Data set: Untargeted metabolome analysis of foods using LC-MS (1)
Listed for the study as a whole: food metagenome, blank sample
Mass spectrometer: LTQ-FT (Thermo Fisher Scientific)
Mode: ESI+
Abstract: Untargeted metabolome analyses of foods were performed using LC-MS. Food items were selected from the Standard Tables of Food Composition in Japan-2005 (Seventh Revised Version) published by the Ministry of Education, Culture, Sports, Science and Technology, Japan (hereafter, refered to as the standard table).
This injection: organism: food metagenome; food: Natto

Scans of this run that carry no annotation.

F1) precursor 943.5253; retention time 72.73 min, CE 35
924.338, 100 / 925.188, 56 / 896.372, 56 / 812.697, 48 / 846.852, 38 / 906.503, 35 / 526.504, 33 / 302.291, 32 / 826.721, 31 / 921.227, 31 / 767.231, 29 / 441.533, 26 / 898.570, 25 / 888.974, 25 / 838.910, 24 / 815.661, 23 / 537.605, 22 / 853.363, 19 / 928.212, 19 / 646.645, 19 / 773.142, 18 / 789.404, 17

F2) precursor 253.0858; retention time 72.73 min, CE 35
150.925, 100 / 225.216, 19 / 237.970, 14 / 235.087, 14 / 128.914, 13 / 197.140, 13 / 183.107, 7 / 122.957, 7 / 239.154, 5 / 152.086, 5 / 130.090, 5 / 169.090, 5 / 207.193, 4 / 167.003, 4 / 211.033, 4 / 155.167, 3

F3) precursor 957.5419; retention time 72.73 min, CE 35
940.225, 100 / 854.328, 67 / 928.906, 60 / 908.529, 56 / 927.685, 54 / 869.673, 54 / 932.549, 48 / 543.616, 45 / 669.344, 39 / 423.385, 31 / 750.476, 28 / 921.218, 27 / 843.503, 23 / 788.614, 23 / 874.269, 22 / 877.653, 21 / 753.609, 21 / 876.548, 21 / 718.201, 20 / 935.706, 19 / 703.386, 19 / 696.404, 19

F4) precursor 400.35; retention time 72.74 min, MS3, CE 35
382.312, 100 / 364.420, 10

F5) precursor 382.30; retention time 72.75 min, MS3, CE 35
364.326, 100 / 336.439, 73 / 354.418, 21 / 263.221, 14 / 120.044, 9 / 281.197, 9 / 245.287, 8 / 298.287, 5 / 346.209, 3

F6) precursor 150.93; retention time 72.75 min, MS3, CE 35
123.019, 100 / 106.966, 40

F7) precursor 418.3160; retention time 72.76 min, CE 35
400.290, 100 / 382.318, 50 / 364.320, 5

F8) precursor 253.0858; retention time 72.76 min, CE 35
151.073, 100 / 238.206, 20 / 225.077, 13 / 217.235, 6 / 122.948, 6 / 235.123, 5 / 197.116, 5 / 116.912, 4 / 211.145, 4 / 239.067, 3

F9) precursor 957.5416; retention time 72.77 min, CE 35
940.627, 100 / 883.370, 36 / 800.025, 34 / 875.367, 32 / 823.741, 24 / 801.396, 20 / 673.644, 19 / 829.500, 19 / 939.350, 18 / 877.422, 18 / 786.452, 17 / 478.378, 16 / 853.887, 16 / 845.337, 15 / 735.446, 15 / 604.922, 14 / 832.650, 14 / 839.360, 13 / 540.529, 13 / 774.670, 12 / 852.789, 11 / 417.063, 10

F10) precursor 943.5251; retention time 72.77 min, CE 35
874.060, 100 / 877.659, 42 / 799.991, 32 / 826.704, 30 / 914.427, 28 / 887.337, 26 / 907.590, 25 / 843.735, 23 / 898.733, 22 / 857.373, 22 / 767.641, 20 / 503.307, 20 / 850.871, 19 / 593.254, 19 / 775.536, 17 / 626.525, 17 / 355.117, 17 / 870.630, 17 / 525.376, 16 / 832.823, 16 / 700.688, 16 / 692.470, 16

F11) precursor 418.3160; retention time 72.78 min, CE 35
401.272, 100 / 400.290, 60 / 383.445, 42 / 365.405, 4

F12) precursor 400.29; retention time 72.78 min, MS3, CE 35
382.346, 100 / 364.391, 11

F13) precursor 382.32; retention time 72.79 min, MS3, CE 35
364.340, 100 / 336.414, 65 / 354.297, 21 / 245.205, 11 / 263.262, 9 / 120.043, 7 / 281.150, 5 / 298.327, 3

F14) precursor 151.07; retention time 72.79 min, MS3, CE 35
123.072, 100 / 67.007, 58

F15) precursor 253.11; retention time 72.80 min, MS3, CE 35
141.271, 100 / 151.100, 52

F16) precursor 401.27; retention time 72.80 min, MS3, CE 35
383.351, 100 / 365.399, 9 / 355.394, 4

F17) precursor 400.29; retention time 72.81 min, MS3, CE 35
382.357, 100 / 364.402, 5

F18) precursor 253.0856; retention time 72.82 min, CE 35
150.982, 100 / 238.211, 28 / 225.141, 16 / 128.923, 13 / 179.179, 6 / 165.967, 5 / 235.099, 5 / 152.045, 5 / 167.041, 4 / 197.068, 4 / 135.008, 4

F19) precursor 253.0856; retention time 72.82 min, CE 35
150.973, 100 / 238.072, 23 / 152.019, 17 / 225.139, 13 / 128.967, 7 / 239.067, 5 / 226.106, 5 / 185.081, 4 / 179.034, 4 / 169.077, 4

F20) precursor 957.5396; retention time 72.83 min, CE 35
868.509, 100 / 943.136, 97 / 940.524, 90 / 781.387, 89 / 805.603, 83 / 948.937, 75 / 714.425, 60 / 873.713, 55 / 812.817, 54 / 524.468, 53 / 939.642, 53 / 811.678, 49 / 595.350, 42 / 603.140, 41 / 712.418, 41 / 808.646, 40 / 657.488, 38 / 693.359, 37 / 728.365, 37 / 756.898, 34 / 843.516, 32 / 941.233, 29

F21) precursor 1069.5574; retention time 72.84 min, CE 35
925.212, 100 / 607.660, 71 / 1051.721, 65 / 635.065, 60 / 605.596, 55 / 1022.473, 44 / 929.633, 40 / 917.683, 37 / 593.606, 23 / 826.601, 23 / 686.740, 21 / 757.821, 20 / 509.455, 20 / 909.729, 15 / 473.289, 14 / 708.814, 14 / 803.313, 11

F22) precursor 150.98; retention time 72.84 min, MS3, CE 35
95.054, 100

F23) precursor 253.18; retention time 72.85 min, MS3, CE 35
184.987, 100 / 166.972, 82

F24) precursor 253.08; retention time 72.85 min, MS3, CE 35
151.019, 100 / 238.194, 19 / 225.174, 19 / 179.127, 10 / 197.083, 6

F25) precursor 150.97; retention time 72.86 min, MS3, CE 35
95.192, 100 / 132.726, 97 / 107.159, 54 / 124.818, 47 / 122.993, 43 / 66.956, 12

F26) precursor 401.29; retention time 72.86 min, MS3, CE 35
383.352, 100 / 365.429, 11

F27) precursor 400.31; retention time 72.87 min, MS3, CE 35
382.365, 100 / 364.432, 12

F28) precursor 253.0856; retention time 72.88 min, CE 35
150.983, 100 / 238.079, 21 / 225.149, 16 / 151.936, 15 / 129.048, 9 / 239.159, 8 / 179.099, 6 / 169.062, 5 / 167.016, 4

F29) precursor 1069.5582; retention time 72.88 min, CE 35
1051.179, 100 / 1034.450, 78 / 898.596, 40 / 857.605, 39 / 1050.087, 36 / 957.318, 35 / 469.292, 33 / 1007.986, 27 / 854.428, 26 / 1011.201, 26 / 1052.681, 21 / 994.278, 18 / 811.190, 17 / 680.768, 16 / 570.535, 16 / 778.769, 15 / 710.779, 15 / 884.679, 14 / 953.407, 14 / 866.668, 13 / 962.639, 12 / 1051.887, 12

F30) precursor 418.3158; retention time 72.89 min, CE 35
401.270, 100 / 400.299, 92 / 383.444, 52 / 382.348, 29 / 365.413, 7 / 364.420, 4

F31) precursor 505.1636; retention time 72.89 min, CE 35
253.146, 100 / 486.221, 8 / 487.418, 5 / 355.284, 5 / 467.309, 5 / 375.871, 3

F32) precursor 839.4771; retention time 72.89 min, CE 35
599.249, 100 / 821.085, 78 / 825.967, 70 / 749.326, 38 / 829.875, 32 / 822.647, 31 / 736.554, 29 / 680.048, 28 / 822.010, 27 / 659.554, 26 / 760.144, 26 / 726.424, 25 / 779.155, 24 / 559.683, 22 / 500.345, 21 / 795.518, 20 / 581.053, 19 / 409.298, 19 / 802.573, 19 / 627.770, 17 / 586.379, 17 / 830.711, 17

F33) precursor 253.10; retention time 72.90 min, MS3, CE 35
150.886, 100 / 238.071, 18 / 196.861, 14 / 129.091, 10 / 225.150, 9 / 194.096, 6 / 185.215, 4 / 164.949, 4 / 251.436, 3 / 167.153, 3

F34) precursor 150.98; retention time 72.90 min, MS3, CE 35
123.132, 100 / 106.962, 60 / 133.049, 28

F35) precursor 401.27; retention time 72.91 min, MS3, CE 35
383.376, 100 / 365.332, 12

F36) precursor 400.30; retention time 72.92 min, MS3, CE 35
382.496, 100 / 364.348, 8 / 354.282, 3

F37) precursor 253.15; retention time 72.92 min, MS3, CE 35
150.961, 100

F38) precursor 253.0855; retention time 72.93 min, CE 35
151.055, 100 / 238.057, 18 / 152.076, 14 / 225.120, 10 / 128.895, 6 / 185.123, 5 / 239.198, 5 / 197.101, 5 / 226.208, 5 / 179.152, 3

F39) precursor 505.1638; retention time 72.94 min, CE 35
253.202, 100 / 487.228, 24 / 356.118, 14 / 486.356, 11 / 496.448, 9 / 495.516, 7 / 270.874, 7 / 444.668, 6 / 149.060, 6 / 488.679, 5 / 469.278, 5 / 404.827, 5 / 305.115, 5 / 355.243, 4 / 286.092, 4 / 468.276, 4 / 463.140, 4 / 427.369, 4 / 180.171, 4 / 493.054, 4 / 374.084, 4 / 416.176, 4

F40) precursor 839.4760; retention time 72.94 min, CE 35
599.362, 100 / 820.626, 44 / 821.484, 34 / 613.441, 34 / 617.140, 30 / 700.324, 29 / 581.299, 27 / 574.986, 22 / 423.311, 21 / 658.857, 20 / 573.482, 18 / 584.786, 17 / 713.473, 17 / 506.203, 16 / 413.448, 15 / 659.647, 14 / 523.196, 14 / 648.237, 13 / 802.919, 13 / 379.413, 12 / 586.503, 12 / 535.841, 12

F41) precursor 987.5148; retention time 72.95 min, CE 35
918.816, 100 / 569.422, 91 / 968.608, 84 / 969.714, 48 / 775.148, 44 / 581.125, 39 / 751.638, 31 / 539.294, 30 / 946.373, 29 / 878.288, 28 / 936.116, 28 / 798.489, 28 / 947.031, 25 / 805.598, 23 / 353.425, 23 / 673.557, 22 / 840.288, 21 / 285.312, 21 / 773.185, 20 / 932.678, 20 / 933.482, 20 / 949.352, 19

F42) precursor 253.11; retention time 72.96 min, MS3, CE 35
151.110, 100 / 238.148, 47 / 179.077, 20 / 225.067, 18 / 167.064, 15 / 169.193, 11 / 210.268, 11 / 178.101, 7 / 128.870, 4 / 95.057, 3

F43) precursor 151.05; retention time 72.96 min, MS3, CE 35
122.963, 100 / 106.814, 25 / 78.886, 16

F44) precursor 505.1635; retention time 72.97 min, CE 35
253.092, 100 / 487.415, 21 / 374.263, 9 / 372.962, 7 / 469.448, 6 / 390.139, 6 / 482.847, 6 / 489.838, 5 / 402.287, 5 / 449.363, 4 / 376.079, 4 / 428.208, 4 / 347.359, 3 / 439.413, 3 / 328.992, 3

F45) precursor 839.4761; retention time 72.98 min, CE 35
821.488, 100 / 659.263, 75 / 599.309, 59 / 613.504, 50 / 820.483, 49 / 673.540, 41 / 807.213, 35 / 776.770, 34 / 675.322, 30 / 760.471, 27 / 693.810, 24 / 713.558, 23 / 302.836, 22 / 688.238, 22 / 672.250, 20 / 606.536, 18 / 724.954, 18 / 669.004, 17 / 546.791, 17 / 777.580, 16 / 668.390, 16 / 521.600, 16

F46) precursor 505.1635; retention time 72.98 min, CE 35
253.087, 100 / 254.290, 80 / 487.796, 71 / 488.544, 34 / 497.422, 25 / 423.846, 23 / 496.820, 22 / 455.425, 21 / 375.218, 20 / 407.231, 20 / 489.164, 20 / 387.427, 19 / 449.331, 19 / 335.281, 15 / 175.194, 14 / 148.120, 14 / 377.276, 12 / 459.021, 11 / 341.336, 11 / 328.361, 10 / 388.282, 10 / 494.979, 9

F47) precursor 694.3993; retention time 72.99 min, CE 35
353.171, 100 / 514.993, 34 / 497.336, 28 / 676.668, 22 / 675.541, 22 / 261.304, 21 / 659.394, 18 / 681.881, 13 / 685.265, 11 / 335.302, 9 / 564.250, 9 / 514.344, 8 / 513.732, 8 / 595.252, 6 / 324.941, 6 / 684.559, 6 / 243.124, 5 / 567.148, 5 / 628.639, 4 / 648.106, 4 / 657.457, 4 / 398.210, 4

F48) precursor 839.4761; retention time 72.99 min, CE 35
659.510, 100 / 821.036, 96 / 593.945, 65 / 599.525, 64 / 760.817, 59 / 664.503, 56 / 613.470, 56 / 822.432, 45 / 755.649, 35 / 673.339, 34 / 639.484, 24 / 622.953, 23 / 380.243, 23 / 663.607, 23 / 574.711, 22 / 786.560, 22 / 441.521, 22 / 792.089, 21 / 448.054, 21 / 813.026, 19 / 596.247, 18 / 767.686, 16

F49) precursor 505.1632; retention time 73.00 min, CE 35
253.239, 100 / 254.149, 68 / 487.383, 35 / 488.263, 30 / 481.324, 28 / 341.232, 25 / 488.914, 18 / 294.292, 15 / 184.116, 13 / 496.683, 13 / 249.270, 12 / 464.397, 11 / 317.076, 10 / 470.435, 10 / 323.167, 8 / 388.961, 7 / 315.272, 7 / 479.678, 6 / 281.175, 6 / 279.270, 6 / 262.114, 4 / 212.980, 4

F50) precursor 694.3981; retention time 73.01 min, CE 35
353.221, 100 / 514.883, 40 / 676.675, 21 / 497.280, 18 / 261.158, 14 / 659.291, 11 / 335.358, 10 / 677.350, 7 / 679.853, 7 / 615.003, 7 / 623.125, 6 / 657.905, 6 / 684.541, 6 / 599.479, 6 / 515.538, 5 / 620.422, 5 / 642.899, 5 / 595.405, 5 / 577.909, 4 / 675.131, 3 / 271.128, 3 / 567.648, 3

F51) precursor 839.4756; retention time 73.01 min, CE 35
659.409, 100 / 821.723, 64 / 660.249, 45 / 830.048, 43 / 717.096, 40 / 774.857, 32 / 742.653, 30 / 803.307, 27 / 772.474, 24 / 775.535, 23 / 795.783, 23 / 674.938, 21 / 664.445, 21 / 326.148, 19 / 585.262, 18 / 718.557, 17 / 564.175, 16 / 654.386, 16 / 804.805, 16 / 722.586, 16 / 708.494, 14 / 701.685, 14

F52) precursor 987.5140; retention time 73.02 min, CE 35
539.474, 100 / 968.944, 73 / 569.278, 61 / 581.391, 60 / 879.057, 52 / 423.497, 49 / 800.043, 47 / 812.630, 41 / 968.210, 37 / 934.025, 35 / 900.305, 34 / 943.804, 34 / 927.116, 30 / 774.793, 30 / 645.059, 29 / 709.857, 28 / 957.106, 27 / 820.823, 27 / 868.643, 27 / 704.514, 24 / 714.883, 24 / 839.672, 23

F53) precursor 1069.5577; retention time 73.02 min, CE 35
1033.548, 100 / 718.618, 86 / 985.477, 73 / 849.449, 63 / 1018.725, 52 / 929.758, 46 / 867.851, 35 / 401.074, 33 / 558.675, 33 / 941.717, 30 / 797.496, 15 / 684.613, 14

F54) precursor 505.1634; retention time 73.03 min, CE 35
254.170, 100 / 488.369, 74 / 253.157, 66 / 497.252, 38 / 367.875, 26 / 293.947, 23 / 496.574, 18 / 377.680, 17 / 332.319, 17 / 447.349, 17 / 435.301, 16 / 213.261, 15 / 183.935, 15 / 351.827, 14 / 487.283, 14 / 382.976, 13 / 388.682, 11 / 235.120, 11 / 357.142, 10 / 325.395, 9 / 445.387, 9 / 391.342, 9

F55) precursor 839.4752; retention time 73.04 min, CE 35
822.571, 100 / 821.397, 79 / 823.409, 69 / 660.531, 64 / 832.869, 59 / 483.361, 55 / 573.976, 54 / 758.532, 50 / 577.789, 46 / 667.087, 43 / 465.703, 43 / 659.562, 34 / 669.924, 33 / 699.906, 33 / 415.447, 32 / 442.272, 26 / 787.626, 26 / 697.393, 24 / 279.227, 23 / 689.935, 23 / 521.691, 22 / 769.508, 20

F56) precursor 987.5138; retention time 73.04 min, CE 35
825.350, 100 / 581.156, 76 / 969.022, 70 / 469.248, 34 / 627.302, 30 / 911.382, 29 / 569.311, 21 / 969.781, 20 / 933.166, 19 / 965.191, 19 / 422.959, 18 / 774.603, 17 / 405.226, 17 / 663.829, 17 / 808.167, 15 / 963.471, 14 / 763.544, 14 / 875.491, 14 / 662.548, 13 / 365.184, 13 / 760.976, 12 / 590.618, 11

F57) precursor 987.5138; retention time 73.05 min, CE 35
581.306, 100 / 825.046, 99 / 644.996, 53 / 976.200, 49 / 897.121, 44 / 939.547, 34 / 825.909, 34 / 649.140, 32 / 571.394, 31 / 970.543, 30 / 971.405, 28 / 742.362, 28 / 947.293, 27 / 569.107, 25 / 969.720, 25 / 926.219, 25 / 423.118, 24 / 710.688, 21 / 933.981, 20 / 874.421, 20 / 942.435, 20 / 651.718, 19

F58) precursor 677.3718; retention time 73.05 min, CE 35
659.392, 100 / 622.530, 40 / 437.457, 39 / 658.617, 33 / 591.788, 30 / 367.288, 28 / 578.343, 26 / 660.671, 23 / 511.551, 23 / 643.602, 22 / 226.037, 22 / 618.369, 21 / 557.433, 21 / 616.490, 19 / 576.676, 19 / 546.598, 18 / 486.826, 18 / 516.682, 17 / 458.314, 17 / 527.514, 17 / 645.541, 15 / 440.344, 13

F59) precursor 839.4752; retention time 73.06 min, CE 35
629.494, 100 / 563.464, 16 / 660.246, 12 / 662.899, 6 / 784.970, 6 / 718.970, 6 / 622.977, 5 / 806.702, 5 / 588.975, 5 / 833.531, 4 / 824.340, 4 / 424.812, 4 / 805.432, 4 / 656.605, 4 / 453.309, 3 / 725.776, 3 / 822.938, 3 / 777.536, 3

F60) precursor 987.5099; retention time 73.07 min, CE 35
581.423, 100 / 971.415, 69 / 970.590, 66 / 907.672, 54 / 975.270, 53 / 845.017, 47 / 710.645, 45 / 570.803, 44 / 946.121, 43 / 571.429, 39 / 383.955, 38 / 424.168, 37 / 897.052, 35 / 929.553, 34 / 541.527, 34 / 961.484, 33 / 940.411, 33 / 898.728, 32 / 438.329, 32 / 768.240, 32 / 909.305, 31 / 551.460, 29

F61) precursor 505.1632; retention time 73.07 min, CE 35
254.058, 100 / 392.669, 60 / 253.166, 49 / 359.207, 39 / 247.145, 38 / 488.899, 37 / 255.183, 35 / 489.687, 35 / 271.029, 34 / 337.291, 32 / 460.455, 30 / 439.384, 30 / 398.689, 30 / 370.042, 29 / 465.088, 27 / 431.106, 25 / 496.950, 25 / 443.008, 24 / 358.387, 24 / 233.148, 23 / 481.249, 21 / 493.183, 19

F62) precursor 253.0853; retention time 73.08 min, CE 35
151.931, 100 / 150.915, 93 / 239.042, 36 / 226.160, 27 / 129.993, 13 / 152.945, 12 / 198.099, 10 / 129.062, 9 / 240.157, 8 / 170.103, 8 / 168.163, 6 / 183.174, 6 / 166.064, 4 / 166.968, 4 / 198.991, 4 / 186.052, 3

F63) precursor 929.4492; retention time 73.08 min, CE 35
918.317, 100 / 876.360, 68 / 821.198, 62 / 890.140, 50 / 826.080, 49 / 806.837, 49 / 777.692, 45 / 800.520, 33 / 689.418, 29 / 427.117, 28 / 861.731, 27 / 911.804, 26 / 850.488, 24 / 787.304, 23 / 802.529, 22 / 668.287, 21 / 816.562, 20 / 723.552, 20 / 776.903, 17 / 786.550, 15 / 780.426, 14 / 910.515, 14
